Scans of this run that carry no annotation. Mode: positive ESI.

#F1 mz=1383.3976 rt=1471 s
strong (>30%): 355.0675 429.0871 1296.0436 1334.4514 1335.3256 1349.3364
medium (5-30%): 356.0428 430.0386 431.1587 505.0997 837.4918 849.3938 1277.0873 1293.1110

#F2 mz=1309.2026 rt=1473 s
strong (>30%): 1189.2148 1277.1324
medium (5-30%): 1101.2080 1115.2101 1188.3983 1293.1841
weak (<5%): 1027.0563 1100.2554 1187.3706 1275.7843 1277.9175

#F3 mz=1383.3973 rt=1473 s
strong (>30%): 355.1235 429.1578 503.2212 1295.2114 1333.4415 1334.4786
medium (5-30%): 341.0672 504.2635 577.0788 809.5167 821.7693 939.2002 1114.1107 1348.4803

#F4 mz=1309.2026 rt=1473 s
strong (>30%): 1188.2324 1276.1642
medium (5-30%): 1100.1335 1114.2350 1187.4274 1292.2982
weak (<5%): 1026.2275 1099.1847

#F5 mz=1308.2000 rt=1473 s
strong (>30%): 1187.0295 1275.1034
medium (5-30%): 1099.0159 1113.2194 1291.1061
weak (<5%): 1025.1105 1201.3180 1273.8263

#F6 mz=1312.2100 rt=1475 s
strong (>30%): 1191.2164 1279.2668
medium (5-30%): 1029.1012 1103.1772 1117.2800 1190.3730 1278.4417 1295.2174
weak (<5%): 969.2408 1101.1877 1102.2856 1116.2856 1189.3074 1205.0599

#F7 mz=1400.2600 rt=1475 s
strong (>30%): 1189.2852 1277.2793 1293.2404
medium (5-30%): 1101.2051 1115.2461 1174.3794 1175.2566 1187.3475 1188.3569 1263.2474 1276.0956 1292.1644 1351.2284 1365.3210

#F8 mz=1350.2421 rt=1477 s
strong (>30%): 1098.9114 1262.0833 1262.7305
medium (5-30%): 777.6367 791.1339 837.8301 952.6434 966.2191 1086.1196 1100.1805 1128.3920 1188.1461 1288.3184 1332.4108

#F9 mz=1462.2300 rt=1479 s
strong (>30%): 873.5360 887.5795 897.6128 1087.8771 1149.0360 1251.0861 1324.4050 1339.1929 1355.2781 1413.0770 1413.6995 1427.1969
medium (5-30%): 870.4219 1147.0288

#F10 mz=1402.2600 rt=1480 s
strong (>30%): 1191.2302 1278.4667 1279.3215 1295.3435
medium (5-30%): 1102.2944 1103.1633 1117.2927 1177.1290 1189.3455 1190.3210 1265.2887 1277.4137 1294.5756 1353.4258

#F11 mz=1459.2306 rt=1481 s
strong (>30%): 1248.1936 1322.2501 1336.1234 1352.0404 1424.0748
medium (5-30%): 1159.7561 1234.1531 1247.2338 1262.2717 1321.3208 1334.9939 1351.0068 1410.2635 1426.2806

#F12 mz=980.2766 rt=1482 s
strong (>30%): 149.0450 221.0846 225.0432 239.0953 281.0514 285.0099 299.0621 341.0179 355.0704 359.0289 415.0372
medium (5-30%): 344.9769 400.9846 429.0890

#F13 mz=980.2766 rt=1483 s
strong (>30%): 281.0498 355.1054 429.1110 503.1265
medium (5-30%): 267.0197 299.0628 325.0116 341.0638 359.0181 415.0537 963.3100
weak (<5%): 221.0728 265.0910 428.4828

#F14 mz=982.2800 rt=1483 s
strong (>30%): 149.0450 221.0844 225.0433 239.0949 281.0513 285.0096 299.0620 341.0179 355.0704 356.0705 357.0673 359.0285 361.0259 415.0365

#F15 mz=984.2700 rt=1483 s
strong (>30%): 149.0448 221.0843 225.0432 281.0508 283.0483 299.0612 300.0621 301.0591 341.0180 343.0168 355.0700 357.0667 359.0283 361.0256

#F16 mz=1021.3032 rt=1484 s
strong (>30%): 662.4232 663.4584 719.9134 722.7322 788.6407 839.8383 943.8598 961.3304 977.0134 985.7707 1003.1286 1003.8939 1006.8387 1007.7299

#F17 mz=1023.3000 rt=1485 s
strong (>30%): 974.8668 984.2184 1002.8750
medium (5-30%): 396.1108 575.6096 619.3524 677.4462 977.3704 979.2353 979.8936 990.9103 1004.8199 1006.7474 1014.8018

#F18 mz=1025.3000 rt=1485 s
strong (>30%): 623.4049 713.4201 803.1737 868.7369 979.7869 993.6649 996.6543 997.8958 1007.2116
medium (5-30%): 430.1523 549.7126 982.7412 1011.0529 1021.7966

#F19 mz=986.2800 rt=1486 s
strong (>30%): 281.0305 282.0439 283.0625 284.0752 343.0323 357.1004 358.1150 430.1238 431.1759 432.1202 433.1084 505.1456 506.1450 507.1346

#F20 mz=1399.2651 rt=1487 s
strong (>30%): 1189.3011 1276.5132 1277.2690 1293.1826 1365.1591
medium (5-30%): 1101.1880 1174.3939 1175.2483 1188.4124 1262.5264 1263.3186 1350.5658 1351.3735 1383.0801

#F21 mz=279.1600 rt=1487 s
strong (>30%): 149.0234
weak (<5%): 92.1199 119.0839 124.1206 137.0967 213.2633

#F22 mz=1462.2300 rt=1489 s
strong (>30%): 874.5504 1249.1249 1251.2865 1264.0662 1339.5363 1355.0790 1372.7222 1400.6299 1413.3726 1414.5693 1427.3529 1430.4830 1445.3927
medium (5-30%): 1163.1298

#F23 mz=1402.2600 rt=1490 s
strong (>30%): 1191.3601 1279.2507
medium (5-30%): 1103.1323 1189.0208 1190.2644 1264.8713 1265.5035 1277.1613 1278.2773 1293.7485 1295.4092 1353.4917 1367.4099 1385.1674

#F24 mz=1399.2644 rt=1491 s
strong (>30%): 1188.0695 1276.3306
medium (5-30%): 824.6957 849.5789 1100.1755 1114.2615 1174.1381 1262.0542 1275.3279 1291.0552 1292.3307 1350.3300 1364.2073
weak (<5%): 1202.3369

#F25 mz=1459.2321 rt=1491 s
strong (>30%): 1248.2908 1336.2201 1424.2094
medium (5-30%): 1160.1084 1234.1118 1247.1539 1261.5822 1262.3782 1322.2211 1335.0620 1352.0660 1409.6522 1410.4233 1442.2085

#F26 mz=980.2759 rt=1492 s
strong (>30%): 149.0449 221.0843 225.0429 239.0948 281.0512 285.0096 299.0616 341.0175 355.0700 359.0287 415.0370
medium (5-30%): 344.9766 400.9864 429.0886

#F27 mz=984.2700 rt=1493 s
strong (>30%): 149.0447 221.0842 225.0438 281.0492 283.0473 299.0607 301.0595 341.0173 342.0223 343.0161 355.0718 356.0712 357.0656 359.0309

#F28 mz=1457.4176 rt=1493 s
strong (>30%): 1247.1245 1335.0430 1409.2914
medium (5-30%): 342.1158 355.0755 431.1958 583.2016 1261.2069 1321.1348 1351.1340 1408.3398 1423.4642 1424.9435 1440.9082

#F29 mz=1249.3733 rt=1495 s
strong (>30%): 1201.4685
medium (5-30%): 979.4542 1129.2150 1200.6949 1217.2701
weak (<5%): 905.4388 978.4958 1041.2986 1128.1910 1199.4033 1233.2566

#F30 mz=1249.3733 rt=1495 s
strong (>30%): 1200.3928
medium (5-30%): 978.4026 1128.2400 1199.1342 1216.2655
weak (<5%): 904.4646 977.5426 1040.2223 1161.2323 1186.5767 1201.1162 1232.3170

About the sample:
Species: Homo sapiens
Instrument: LTQ Orbitrap Velos
Study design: Human hepatocarcinoma cells (Huh7) were infected with Ebola virus or mock-treated and sampled over a 0-72 h time course for lipidomics. The design compares infected cells with time-matched mock controls.
Run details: treatment: mock infection (no virus); time: 8 h; method: lipidomics LC-MS/MS positive mode, LTQ Orbitrap Velos; material: hepatocarcinoma cell line cells; extract: chloroform/methanol lipid phase (MPLEx)
Dataset: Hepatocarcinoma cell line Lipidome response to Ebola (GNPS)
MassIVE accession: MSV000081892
